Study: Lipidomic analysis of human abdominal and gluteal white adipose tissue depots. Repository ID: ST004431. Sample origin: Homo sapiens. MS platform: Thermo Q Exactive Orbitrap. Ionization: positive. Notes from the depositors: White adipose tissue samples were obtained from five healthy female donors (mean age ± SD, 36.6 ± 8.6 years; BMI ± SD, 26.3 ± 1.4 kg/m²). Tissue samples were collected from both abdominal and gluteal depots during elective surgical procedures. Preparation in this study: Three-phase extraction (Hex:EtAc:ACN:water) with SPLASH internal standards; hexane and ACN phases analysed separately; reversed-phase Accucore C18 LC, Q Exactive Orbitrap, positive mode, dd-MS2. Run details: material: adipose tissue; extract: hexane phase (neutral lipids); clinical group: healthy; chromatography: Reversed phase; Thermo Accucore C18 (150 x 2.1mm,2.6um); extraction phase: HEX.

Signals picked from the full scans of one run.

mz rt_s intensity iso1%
658.5118 199 2.1e5 41
702.5381 199 1.5e5 -
376.2706 199 1.3e5 -
615.4878 199 1.0e5 -
385.3795 199 6.6e4 -
602.9313 199 6.2e4 -
427.2467 199 6.1e4 -
426.3253 199 6.0e4 -
430.8548 199 5.6e4 -
369.3848 199 5.5e4 -
712.6096 199 4.6e4 -
261.1118 199 4.4e4 -
396.3687 199 4.1e4 -
275.2588 201 3.5e5 -
728.4893 201 2.7e5 -
320.3165 201 9.0e4 -
292.2853 201 8.8e4 -
834.6159 201 6.6e4 -
342.2281 201 4.7e4 -
252.2176 201 4.6e4 -
331.3409 201 4.5e4 -
371.1022 204 8.1e4 -
470.8536 204 7.5e4 -
862.7516 204 5.7e4 -
257.1001 204 5.2e4 -
334.3320 204 5.1e4 -
702.4957 207 1.2e6 45
438.3802 207 7.3e5 -
472.3646 207 6.2e5 30
315.2328 207 5.0e5 -
267.1235 207 2.2e5 -
721.3905 207 2.0e5 -
323.1857 207 1.2e5 -
558.9053 207 7.5e4 -
251.1649 207 6.2e4 -
325.2016 209 4.4e4 -
391.3425 209 4.1e4 -
488.3255 209 3.9e4 -
337.2357 212 1.3e6 -
360.3117 212 8.7e5 -
